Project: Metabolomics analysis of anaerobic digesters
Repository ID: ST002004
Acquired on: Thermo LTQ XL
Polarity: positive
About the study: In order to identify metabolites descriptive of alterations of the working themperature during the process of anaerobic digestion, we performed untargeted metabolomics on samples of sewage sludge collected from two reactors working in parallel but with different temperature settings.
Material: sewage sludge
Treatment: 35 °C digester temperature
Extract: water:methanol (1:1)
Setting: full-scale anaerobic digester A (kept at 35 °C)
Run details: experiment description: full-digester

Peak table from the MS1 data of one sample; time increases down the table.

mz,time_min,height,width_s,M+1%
74.096,0.13,1.6e5,13,-
286.108,0.24,1.4e4,15,-
60.044,0.26,2.9e5,8,-
59.060,0.26,1.3e5,9,-
133.027,0.29,1.2e4,6,-
248.021,0.30,9.6e3,4,-
89.079,0.32,1.0e4,19,-
130.159,0.34,2.7e5,6,-
440.903,0.35,1.4e4,10,-
336.310,0.38,1.1e4,6,-
123.092,0.38,8.2e3,6,-
330.209,0.40,3.0e5,6,11
268.103,0.40,1.8e5,7,5
344.225,0.40,1.5e5,6,15
358.241,0.40,2.4e4,6,-
380.337,0.40,1.5e4,5,-
365.154,0.40,9.2e3,3,-
351.138,0.40,8.6e3,6,-
316.194,0.42,6.0e4,6,-
79.989,0.45,2.6e5,4,-
277.960,0.45,5.2e4,28,-
180.976,0.45,4.4e4,21,-
262.929,0.45,2.5e4,27,-
149.022,0.45,9.2e3,19,-
260.933,0.46,2.9e5,24,-
281.863,0.46,9.8e3,26,-
164.110,0.48,1.8e5,14,-
60.044,0.50,3.1e5,10,1
468.387,0.50,1.3e4,6,-
74.096,0.51,1.7e5,16,-
427.378,0.54,1.4e5,5,17
481.275,0.54,7.1e4,5,28
536.436,0.54,1.9e4,6,51
133.027,0.56,4.3e4,10,-
245.988,0.56,2.3e4,10,-
360.982,0.56,1.8e4,6,-
79.989,0.58,3.1e5,4,-
228.961,0.58,4.3e4,10,-
270.279,0.58,1.9e4,5,-
273.151,0.58,1.4e4,5,-
304.175,0.59,5.9e4,5,10
408.931,0.59,2.7e4,14,-
277.128,0.59,2.4e4,5,-
254.154,0.59,1.6e4,5,-
113.059,0.59,1.0e4,7,-
372.274,0.59,8.6e3,6,-
79.989,0.61,3.6e5,5,-
333.300,0.61,5.1e4,8,19
391.341,0.61,1.5e4,6,-
113.060,0.61,1.5e4,5,-
408.368,0.61,1.2e4,10,-
267.172,0.61,9.3e3,17,-
74.096,0.62,1.5e5,17,-
350.326,0.62,2.6e4,5,21
291.143,0.62,1.9e4,3,-
227.128,0.62,1.3e4,9,-
319.284,0.64,1.5e4,6,-
164.110,0.65,1.7e5,9,-
336.311,0.65,1.3e4,7,-
377.326,0.65,1.2e4,9,-
249.206,0.65,1.2e4,7,-
209.153,0.65,1.1e4,8,-
415.211,0.67,4.7e4,4,19
432.238,0.67,4.0e4,4,-
235.154,0.67,3.8e4,6,11
357.311,0.67,2.9e4,4,-
291.216,0.67,2.0e4,5,-
276.180,0.67,1.6e4,5,-
233.175,0.67,1.5e4,5,-
394.352,0.67,1.3e4,9,-
279.180,0.67,9.9e3,6,-
101.059,0.67,8.8e3,10,-
445.233,0.67,8.4e3,4,-
387.180,0.69,1.8e5,4,17
404.206,0.69,1.4e5,4,19
331.217,0.69,4.1e4,4,22
293.195,0.69,2.0e4,4,-
474.248,0.69,1.2e4,5,-
334.222,0.69,1.2e4,4,-
351.249,0.69,1.2e4,4,-
368.264,0.69,1.1e4,4,-
221.138,0.69,1.1e4,7,-
183.078,0.69,9.2e3,4,-
89.079,0.69,8.5e3,13,-
366.284,0.70,1.4e4,4,-
409.291,0.70,1.2e4,7,-
279.956,0.70,1.0e4,26,-
363.310,0.70,1.0e4,11,-
380.264,0.70,9.4e3,7,-
228.196,0.72,9.4e4,5,10
258.242,0.72,9.2e4,4,-
380.337,0.72,1.3e4,5,-
424.326,0.72,1.1e4,6,-
322.222,0.72,9.5e3,7,-
163.132,0.72,8.8e3,8,-
207.159,0.73,2.2e5,5,5
214.180,0.73,2.1e4,5,-
292.905,0.73,1.7e4,25,-
452.394,0.73,1.6e4,11,-
458.347,0.73,1.5e4,6,-
